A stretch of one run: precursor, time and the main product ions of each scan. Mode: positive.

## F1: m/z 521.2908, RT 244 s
408.2010:999
521.2907:929
295.1092:334
409.2057:231
195.0574:228
296.1098:79
519.2188:79
86.0468:77
519.2463:77
362.1926:69
120.0410:63
179.0871:60
80.9827:56
207.0868:55
180.0719:53
518.1902:48
208.0697:47
247.1191:43
518.2311:43
518.2661:43
95.9989:41
519.3118:40
184.1404:40
225.0965:39
196.0600:38
338.1895:36
211.1186:35
248.1543:35
166.0891:34
379.1584:34
177.0246:31
233.1093:31
298.1279:30
163.0883:30
190.0551:29
249.1003:29

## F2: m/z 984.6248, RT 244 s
984.6234:999
572.3435:116
671.4160:104
573.3458:52
390.2261:47
489.3042:47
570.3258:44
672.4217:38
742.4545:37
981.5126:28
293.1683:28
981.4627:28
981.6149:28
982.5380:27
669.3970:27
982.4448:25
128.1047:23
855.5419:23
982.6188:22
86.0489:22
475.2761:22
393.2413:21
743.4569:20
120.0394:20
180.0710:20
980.5720:20
310.1974:19
981.6707:17
152.0700:17
982.3610:16
492.3097:15
490.2959:14
183.1201:14
550.3500:12
740.4467:12
534.3137:12

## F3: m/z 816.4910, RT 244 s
136.0387:999
501.2672:991
572.3079:768
338.1931:566
86.0475:375
473.2676:337
573.3102:236
502.2650:218
185.0978:163
163.0063:153
120.0397:144
685.3998:144
813.4178:135
348.1814:131
159.0585:126
474.2764:107
814.4242:99
235.0842:97
814.3508:91
814.4709:90
814.2999:89
813.3433:88
229.1306:86
245.1633:83
310.1948:82
686.3999:76
83.9956:75
339.2003:75
211.1174:74
503.2698:69
137.0423:68
228.1460:68
207.0851:65
183.1202:61
324.1054:60
273.0936:58

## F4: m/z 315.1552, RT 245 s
167.0851:999
138.0405:248
315.1558:135
105.0252:115
168.0879:106
271.1604:87
152.0586:85
151.0527:77
137.0319:66
149.0234:60
103.0087:59
145.0639:56
117.0280:44
83.0112:42
166.0764:41
111.0140:38
131.0459:34
139.0463:33
121.0240:32
123.0512:28
313.1223:27
272.1648:26
239.0844:25
119.0427:24
269.1425:24
165.0626:24
297.1622:22
270.0925:22
161.0292:22
104.9881:21

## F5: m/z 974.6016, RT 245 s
974.6010:999
709.4394:25
620.3841:22
861.5165:18
710.4382:14
437.2663:14
521.3150:13
971.5690:13
438.2722:11
621.3840:11
520.3057:11
619.3835:11
708.4333:10
338.1925:10
225.0997:10
538.3212:10
638.3981:9
972.5792:8
972.4818:8
822.5197:8
971.4850:8
339.1962:7
539.3249:7
862.5164:6
86.0476:5

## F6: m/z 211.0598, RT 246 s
139.0490:999
169.0425:925
193.0468:813
211.0599:790
124.0212:282
209.1384:254
167.0295:239
123.0176:161
111.0121:155
185.0403:152
194.0485:136
68.9920:121
125.0268:119
98.0147:105
94.0196:94
170.0497:93
138.0939:89
91.0075:89
168.0454:83
139.0862:80
136.0734:79
198.0590:76
153.0674:76
140.0520:75
144.0479:72
170.0303:71
152.0311:70
156.0465:65
120.0386:62
192.0478:55
96.0231:53
165.0318:53
154.0445:52
121.0572:52
107.0319:50
209.0532:49

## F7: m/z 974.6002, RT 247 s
974.5992:999
861.5118:29
620.3752:23
338.1950:21
972.5544:21
971.5694:21
437.2676:20
709.4366:18
339.1966:14
619.3824:14
438.2718:14
521.3151:12
862.5178:12
822.5236:12
972.4326:11
971.4760:11
539.3257:11
136.0375:10
520.3032:10
621.3925:9
229.1283:9
638.4006:9
710.4458:8
86.0473:8
971.3916:8
637.3887:8
564.3349:8
393.2411:8
708.4373:7
971.6527:7
538.3438:7
310.1985:6
748.4131:6
183.1179:6
225.0989:6
580.4070:6

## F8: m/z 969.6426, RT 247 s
619.3829:999
708.4335:740
520.3109:494
437.2691:449
338.1944:448
538.3219:288
821.5186:286
969.6372:286
620.3878:285
637.3900:259
709.4404:241
521.3011:183
967.4696:153
822.5305:150
438.2666:145
967.4169:144
966.5239:140
86.0470:123
967.5356:121
638.3923:111
225.0973:109
966.4360:108
393.2406:106
966.5964:105
967.6137:104
861.5139:103
310.2012:98
228.1466:87
227.0783:84
245.1637:83
339.1987:83
539.3275:83
825.5475:80
411.2557:76
694.4520:76
253.1694:75

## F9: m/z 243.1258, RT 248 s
98.9298:999
116.9445:368
139.0479:190
105.0250:174
241.1127:170
243.1272:145
226.0848:123
134.9583:106
184.0465:101
186.0599:100
152.9727:95
216.0759:88
241.0717:88
214.0619:87
198.0697:86
174.0612:85
202.0993:84
173.0758:82
173.0373:80
135.0081:79
171.0334:76
213.0750:74
146.0230:72
227.0676:71
202.0613:71
199.0574:69
201.0472:69
139.0173:68
229.0495:68
86.0491:67
147.0406:67
118.0226:65
188.0539:65
159.0355:62
224.0477:62
214.0953:60

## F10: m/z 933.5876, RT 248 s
933.5894:999
930.4971:236
931.4933:211
229.1272:81
931.3303:51
606.3324:42
473.2838:40
527.2732:39
227.0838:37
520.3075:36
928.4443:36
931.9440:35
163.0066:34
474.2543:34
320.1482:33
120.0392:33
397.1818:32
483.2691:32
678.3485:32
620.4730:31
284.1530:31
228.1447:31
462.2821:31
472.2865:31
465.2200:30
159.0624:30
245.0841:30
528.2894:30
299.1718:29
521.2943:29
410.1550:29
483.2343:29
929.5291:29
342.2252:28

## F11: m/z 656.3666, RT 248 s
229.1301:999
281.1306:501
70.0124:152
230.1341:121
282.1326:85
428.2107:50
183.1197:45
156.0672:28
253.1332:22
217.1066:22
195.0575:21
231.1357:20

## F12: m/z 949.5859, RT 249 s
949.5854:999
519.3535:86
338.1944:67
630.4240:67
406.2596:56
437.2668:56
520.3105:52
947.5323:52
619.3826:52
708.4297:48
263.1549:45
320.1430:39
632.4357:33
947.6086:32
538.3177:27
631.4245:26
602.4330:26
225.1005:26
527.2791:23
637.3933:21
86.0480:21
309.2018:20
802.5170:20
291.1523:20
293.1678:19
946.5450:18
946.4874:17
620.3800:16
211.1175:14
393.2386:14
310.1920:13
947.4305:12
516.3342:12
709.4372:11
946.4091:11
226.0990:11

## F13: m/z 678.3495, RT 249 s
678.3508:999
565.2614:295
566.2662:121
495.2554:80
229.1300:52
382.1638:50
86.0489:39
422.1987:37
496.2593:31
567.2670:30
676.3328:27
195.0590:27
675.3931:27
675.3590:27
228.1470:23
183.1211:22
120.0398:21
675.3052:20
207.0854:19
564.2739:18
468.2069:18
245.0924:16
211.1148:15
676.3822:14
450.1964:14
204.0796:14
180.1073:14
494.2707:14
469.2103:14
283.1380:13
281.1232:12
191.0432:12
208.1057:12
337.0919:12
497.2666:11
188.0415:11

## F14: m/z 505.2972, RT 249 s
150.0556:999
178.0556:783
219.1229:216
195.0589:215
132.0429:164
275.1201:156
349.2077:130
151.0576:110
179.0582:98
247.1217:76
236.1160:73
122.0559:59
503.2167:55
276.1242:48
505.2917:46
86.0484:45
350.2125:42
264.1180:41
120.0384:41
248.1271:36
220.1254:36
360.2156:35
180.0674:32
80.9832:31
249.1380:28
189.0610:27
208.1169:27
291.1489:26
196.0637:26
273.0992:26
237.1354:26
263.1550:25
503.2879:25
231.0807:23
502.2156:23
209.0996:22

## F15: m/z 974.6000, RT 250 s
974.6003:999
972.5708:52
971.5684:40
86.0487:37
467.3158:30
527.2827:30
377.1700:25
354.2291:25
971.4435:22
734.4374:22
620.3809:21
251.1205:20
163.0035:19
972.4781:19
861.5146:18
463.2800:18
229.1323:17
709.4377:16
638.4055:16
70.0126:16
546.3285:16
378.1694:15
645.3932:15
520.2966:15
970.5247:14
547.3104:14
621.3837:14
245.0865:14
528.2851:13
572.3183:13
580.4150:13
424.2904:13
822.5318:13
228.1482:12
408.1605:12
971.3528:12

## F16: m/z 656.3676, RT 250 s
229.1295:999
281.1303:507
70.0121:163
230.1343:154
184.0766:126
195.0596:119
183.1202:94
282.1328:73
653.3373:53
654.2588:51
654.3326:50
140.1055:48
86.0480:44
654.3886:42
653.2434:40
228.1449:37
156.0682:36
329.1672:36
428.2159:33
211.1170:29
376.2079:25
136.0361:24
110.0187:24
310.1614:23
283.1584:23
429.1963:23
357.1707:22
257.0601:22
80.9870:21
95.0016:21
217.1068:21
221.0987:21
320.1435:21
445.2224:21
225.1385:20

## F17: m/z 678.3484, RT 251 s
678.3494:999
229.1305:411
565.2607:195
207.0846:179
86.0476:100
378.2222:87
675.3698:87
245.1031:75
676.2766:72
566.2609:70
495.2525:69
191.0418:67
179.0867:67
676.4092:67
230.1324:67
422.1968:58
195.0572:58
211.1171:55
217.1095:54
675.2988:52
473.2670:50
120.0404:49
282.1669:48
136.0381:42
676.4918:40
151.0409:38
246.1116:38
468.2060:38
337.0887:38
382.1609:38
80.9836:37
70.0130:37
336.2326:37
498.2623:37
387.1635:35
576.2921:35

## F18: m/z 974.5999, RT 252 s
974.5997:999
972.5099:130
972.5652:121
971.5792:109
971.5015:93
251.1156:83
86.0475:81
136.0371:79
734.4459:79
645.3986:75
482.3391:69
229.1294:69
163.0067:69
368.2378:64
120.0398:57
971.4215:56
580.4089:56
546.3281:48
195.0556:47
183.1174:46
377.1673:46
211.1177:45
527.2958:44
649.3007:43
438.2895:42
628.3376:42
481.3256:41
354.2269:41
528.2849:40
235.0873:40
433.2285:38
709.4357:38
480.2243:38
972.3144:38
554.2345:37
562.3906:36

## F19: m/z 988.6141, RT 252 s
988.6175:999
985.6272:103
984.6276:81
986.6229:81
678.3525:45
986.4860:38
985.5652:36
985.4233:26
985.4747:24
136.0378:23
211.1188:22
394.2433:20
572.3451:20
320.1445:19
412.2517:18
86.0488:17
254.1278:16
377.1686:16
451.2785:16
986.4016:15
393.2401:15
327.1757:15
634.3946:14
723.4502:14
183.1184:14
555.3725:14
342.2253:13
195.0555:13
280.1436:13
245.1053:13
613.3182:12
152.0715:12
415.2266:12
875.5256:12
229.1292:12
601.2825:12

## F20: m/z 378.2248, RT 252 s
378.2239:999
120.0397:485
195.0590:177
166.0526:165
376.1102:165
376.1431:135
80.9832:133
362.1354:104
121.0439:100
178.0555:96
173.0252:94
331.1409:91
376.1854:91
195.1569:87
212.0837:86
360.1206:79
108.0033:78
266.0977:78
220.1039:77
254.1000:75
375.1928:75
188.0772:74
358.1731:73
362.1667:73
160.0434:73
91.0077:72
231.1277:71
211.0699:70
297.0874:70
319.1152:70
137.0209:69
199.0519:69
122.0194:67
257.1051:66
321.1018:66
95.0033:65

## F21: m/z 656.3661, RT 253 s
229.1305:999
281.1309:368
230.1342:153
70.0129:117
195.0587:75
653.3115:71
654.3093:63
282.1344:62
86.0475:59
654.2643:53
120.0400:49
183.1179:49
249.1746:41
305.1723:40
136.0360:36
428.2137:36
506.2254:36
653.3997:31
245.1038:31
163.0054:28
184.0770:27
80.9837:27
132.0610:25
342.1433:24
349.2120:23
196.0580:22
161.0636:22
505.2168:22
176.0745:22
156.0680:21
336.2396:21
348.1114:21
338.1617:21
137.0225:21
225.1327:21
337.0873:21

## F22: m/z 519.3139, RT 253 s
136.0379:999
195.0585:397
164.0730:144
86.0480:132
516.2164:120
247.1222:115
120.0401:109
519.3145:106
150.0561:94
517.2020:92
259.1190:87
517.3126:87
517.2725:86
192.0715:86
275.1198:85
178.0552:80
371.1505:72
219.1238:67
516.2722:62
165.0803:62
198.1180:62
137.0416:62
191.0502:60
160.0407:59
261.0995:56
180.0716:54
138.0228:54
260.1194:53
267.1217:52
517.1446:52
263.1173:50
208.1043:47
138.0536:46
349.1230:46
162.0205:44
310.1353:44

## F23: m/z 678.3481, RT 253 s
678.3507:999
565.2617:287
229.1313:265
676.2823:104
676.3325:102
210.0862:85
195.0574:83
566.2631:79
495.2555:74
675.3358:63
182.0867:58
207.0860:56
307.1523:54
382.1618:54
86.0489:48
675.2567:44
120.0404:44
228.1456:40
230.1366:40
279.1547:39
334.2223:38
247.1216:37
226.0936:37
183.1191:36
211.1204:36
365.1266:33
468.1994:33
245.1025:32
339.2120:31
496.2567:30
163.0051:29
360.2138:28
451.2045:27
452.2127:27
263.1164:26
351.1472:26

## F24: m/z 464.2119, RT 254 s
187.0571:999
464.2123:294
136.0372:126
255.1283:123
188.0597:108
195.0586:97
221.1034:79
118.0242:69
165.0229:69
462.2520:63
246.1288:61
193.1052:61
462.1875:58
439.2173:49
349.1986:47
462.2893:45
182.0514:41
137.0216:33
351.2149:31
285.1408:29
190.0570:29
440.2176:26
219.1153:23
108.9863:22
461.2864:22
256.1351:22
162.0234:21

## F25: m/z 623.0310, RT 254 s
623.0311:999
540.0022:807
558.0150:283
281.1297:266
477.9832:234
393.9596:139
475.9886:134
455.9804:114
415.9616:113
413.9681:98
394.2218:92
541.0048:90
620.4093:86
195.0587:80
331.9386:73
289.9240:53
620.3544:52
351.9476:48
621.3137:46
70.0127:44
620.3059:44
621.2634:41
507.3098:37
353.9479:37

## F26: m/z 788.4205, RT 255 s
788.4232:999
717.3819:88
86.0476:48
786.4232:37
229.1291:35
392.2453:33
195.0618:29
785.3533:29
505.3385:28
279.1483:27
786.4871:27
786.3637:27
718.3886:26
785.3942:25
245.1028:25
476.2645:22
786.3067:22
173.0587:21
163.0041:19
228.1421:18
207.0860:17
211.1166:15
184.0803:15
399.1562:15
136.0378:15
414.2163:15
287.1188:14
196.0631:13
337.0948:13
120.0411:13
320.1506:13
227.0828:13
475.2608:13
222.0841:13
268.1149:12
95.0009:12

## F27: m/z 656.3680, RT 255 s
229.1302:999
195.0579:510
281.1287:476
654.2865:291
86.0471:261
653.2908:261
542.2886:248
654.3347:245
120.0413:216
653.3708:196
171.1202:194
183.1216:144
230.1309:129
394.2257:116
506.2297:113
543.2897:102
70.0120:100
136.0386:95
196.0586:92
301.1337:90
217.0546:89
367.1564:86
233.0997:85
205.0752:83
343.1659:82
499.2274:80
178.0525:79
508.2104:79
268.0845:77
166.0226:76
337.0896:76
184.0769:73
437.2084:73
197.0905:72
176.0739:71
247.1160:71

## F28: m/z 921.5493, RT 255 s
921.5514:999
919.5049:82
918.4956:58
774.4812:54
320.1459:36
195.0577:34
86.0478:34
918.4221:31
183.1204:25
267.1864:23
355.2292:22
468.3158:21
354.2278:18
228.1477:16
520.2728:16
607.3207:16
509.2924:15
282.1630:14
322.1586:14
163.0041:14
245.0977:14
226.0915:14
229.1316:14
281.1637:13
287.1205:13
608.3202:13
476.2614:13
467.3219:12
593.3411:12
776.4739:12
136.0389:12
917.5394:12
455.2171:12
211.1189:12
309.1573:12
310.1670:11

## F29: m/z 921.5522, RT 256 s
921.5507:999
919.5126:94
918.5089:88
774.4854:42
195.0594:37
229.1303:33
211.1153:32
86.0479:32
354.2238:31
918.4457:26
267.1885:23
775.4785:23
593.3874:22
919.3840:22
475.2483:20
183.1201:20
355.2265:19
491.2842:19
120.0384:19
590.3582:19
320.1469:18
321.1444:18
607.3181:18
520.2726:18
208.0685:17
509.2949:17
247.1204:16
455.2214:16
919.3148:15
390.1580:15
408.2410:15
394.2202:15
476.2656:15
588.2281:14
341.2285:14
501.3154:13

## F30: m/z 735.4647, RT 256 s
735.4666:999
733.4495:780
733.3466:219
622.3792:150
229.1289:140
620.3649:130
228.1476:69
195.0606:61
623.3761:61
120.0380:56
732.4304:54
359.1477:52
86.0479:50
211.1164:48
732.3872:48
509.2820:45
732.4756:43
233.1088:42
621.3668:42
245.1078:38
732.3245:37
217.1034:36
353.2120:35
183.1178:32
324.1761:31
358.1658:30
70.0153:30
429.1508:28
336.2381:27
494.2612:26
230.1368:24
384.1360:24
404.1681:24
398.1859:23
474.2192:23
207.0817:22

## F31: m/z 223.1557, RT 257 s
111.0126:999
153.0672:612
223.1565:220
181.1024:204
138.0428:183
180.0972:101
137.0338:98
154.0691:97
124.0222:90
112.0153:87
83.0104:74
110.0031:63
167.0884:51
182.0522:41
125.0289:37
96.0341:37
204.1100:37
123.0388:31
168.0439:30
96.9947:28
105.0265:27
207.0042:27
180.0694:26
197.0591:26
135.0477:26
139.0410:26
177.0700:26
110.0537:25
84.0133:24
146.0634:21
169.0652:21
173.0501:21

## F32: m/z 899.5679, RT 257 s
467.3158:999
354.2267:985
320.1456:439
468.3227:284
580.4102:244
86.0478:221
326.2301:201
355.2287:192
195.0594:167
468.2170:162
241.1310:134
216.0756:122
897.5132:122
896.4893:115
897.4585:111
581.2983:109
136.0369:100
80.9845:98
163.0043:96
896.3803:90
438.2899:88
227.1552:86
652.3408:83
581.4075:80
296.1421:76
321.1528:76
483.2716:70
464.2711:69
434.1886:64
397.1746:64
227.0823:63
242.1299:61
593.3797:61
650.3246:58
229.1267:58
327.2311:58

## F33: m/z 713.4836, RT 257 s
297.1653:999
195.0597:506
398.2525:418
600.3344:401
396.2394:351
86.0483:296
711.3706:230
299.1804:220
254.1278:200
469.2928:191
245.1606:179
467.2786:177
183.0793:172
380.2404:169
281.1668:169
165.0227:167
198.1168:167
711.4197:167
711.3245:160
710.3382:145
186.1144:132
120.0387:127
710.2758:126
272.1424:122
214.1169:122
157.0976:119
359.1841:115
173.0950:104
80.9840:102
487.2516:102
710.3929:102
602.2995:101
282.1641:99
470.3040:98
397.2401:97
385.1163:96

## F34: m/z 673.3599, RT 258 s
673.3594:999
371.1574:133
670.3282:67
671.3322:48
195.0581:47
442.2288:36
120.0401:34
372.1595:33
295.1463:28
154.0524:24
171.1180:19
331.1582:18
333.1561:17
267.1488:16
229.1295:16
86.0479:14
333.1842:14
126.9987:14
185.1018:14
615.2698:13
329.1390:13
355.1516:13
231.0867:13
80.9830:12
365.1165:12
229.0794:12
182.0484:11
183.1236:11
162.0570:11
140.0707:10
243.1481:10
72.0314:10
327.2110:10
565.2560:10
184.0632:10
316.1665:10

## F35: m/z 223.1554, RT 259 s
153.0665:999
111.0122:644
223.1552:519
138.0425:259
148.9883:128
181.1036:124
221.1072:97
124.0226:95
195.0623:81
151.0513:80
156.9948:76
125.0646:73
160.0398:71
110.0130:69
120.0263:69
154.0716:68
80.9853:66
168.0461:66
180.0908:64
107.0421:63
204.0821:61
125.0301:60
82.0154:60
163.0672:58
122.0187:57
93.0208:56
119.0446:56
154.0326:55
196.0669:55
108.0278:54
162.0603:53
182.9651:51
163.0400:49
105.0241:49
152.0129:49
158.0260:49

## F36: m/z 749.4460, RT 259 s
749.4491:999
636.3600:116
235.1212:97
747.4701:46
637.3549:46
335.2053:39
747.4285:36
747.3562:35
352.2078:34
746.4064:34
195.0588:30
746.2909:30
465.2980:29
183.1165:28
229.1281:28
746.3546:28
86.0461:27
746.4586:26
211.1177:25
324.2123:24
590.3564:21
747.3047:21
185.0996:21
705.4283:20
247.1205:20
439.1627:19
236.1223:18
136.0368:17
353.2034:17
485.2740:17
638.3600:17
435.2195:16
228.1476:15
435.2536:15
413.2336:14
229.1049:14

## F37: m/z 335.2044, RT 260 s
335.2058:999
219.0888:319
195.0569:158
333.1521:146
151.0451:130
333.1068:105
95.0033:103
152.0402:100
209.0708:88
292.1050:86
310.1303:83
150.0249:82
228.0729:80
243.1012:78
174.0587:76
206.1264:76
145.0671:75
293.0851:75
318.0948:72
292.9724:71
216.0779:71
220.0903:68
301.0712:68
252.0493:67
172.0533:65
278.1028:65
226.0618:65
291.0794:65
262.0681:64
263.0742:64
185.0673:62
81.0185:62
111.0404:62
187.0603:62
137.0191:61
164.0489:61

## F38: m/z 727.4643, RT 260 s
412.2352:999
483.2763:738
394.2235:622
313.1594:444
413.2384:255
484.2791:222
295.1481:207
395.2274:145
384.2388:121
72.0289:113
185.0980:96
157.0995:93
245.1635:87
596.3656:74
314.1639:67
366.2257:58
86.0478:46
485.2797:45
171.0813:45
414.2389:37
285.1639:36
296.1507:35
396.2303:33
272.1404:32
316.2090:30
74.0095:30
284.1796:25
173.0967:23
597.3697:22
297.1610:21

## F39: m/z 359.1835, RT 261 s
138.0900:999
331.1863:526
285.1771:143
332.1889:133
82.0154:81
86.0475:68
121.0596:63
139.0912:61
96.0346:60
286.1801:54
80.9839:54
172.0760:47
132.0638:36
195.0595:35
119.0434:33
147.0801:33
357.1420:33
184.1010:32
357.1961:29
357.1688:28
313.1740:27
333.1909:24
164.0746:24
91.0068:23
187.0551:22
120.0386:22
93.0233:21
261.0510:21
314.1814:20

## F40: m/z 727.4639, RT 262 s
412.2344:999
483.2754:786
394.2227:684
313.1595:525
295.1482:246
413.2380:244
484.2780:202
72.0287:157
395.2265:156
384.2377:116
245.1629:107
157.0994:101
314.1624:92
185.0984:91
366.2244:69
596.3646:60
171.0803:57
86.0480:57
296.1499:48
316.2082:44
414.2410:42
385.2409:42
285.1611:40
485.2809:36
272.1389:34
396.2337:32
311.2169:31
284.1788:26
597.3695:23
132.0634:22
195.0591:22
416.2129:22

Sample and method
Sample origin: Pseudomonas fluorescens
Mass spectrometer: impact HD
Study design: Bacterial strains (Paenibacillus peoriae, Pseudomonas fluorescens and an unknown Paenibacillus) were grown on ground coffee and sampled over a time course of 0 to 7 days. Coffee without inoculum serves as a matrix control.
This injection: time: day 7; extract: 50% methanol in water; material: ground coffee culture extract
Data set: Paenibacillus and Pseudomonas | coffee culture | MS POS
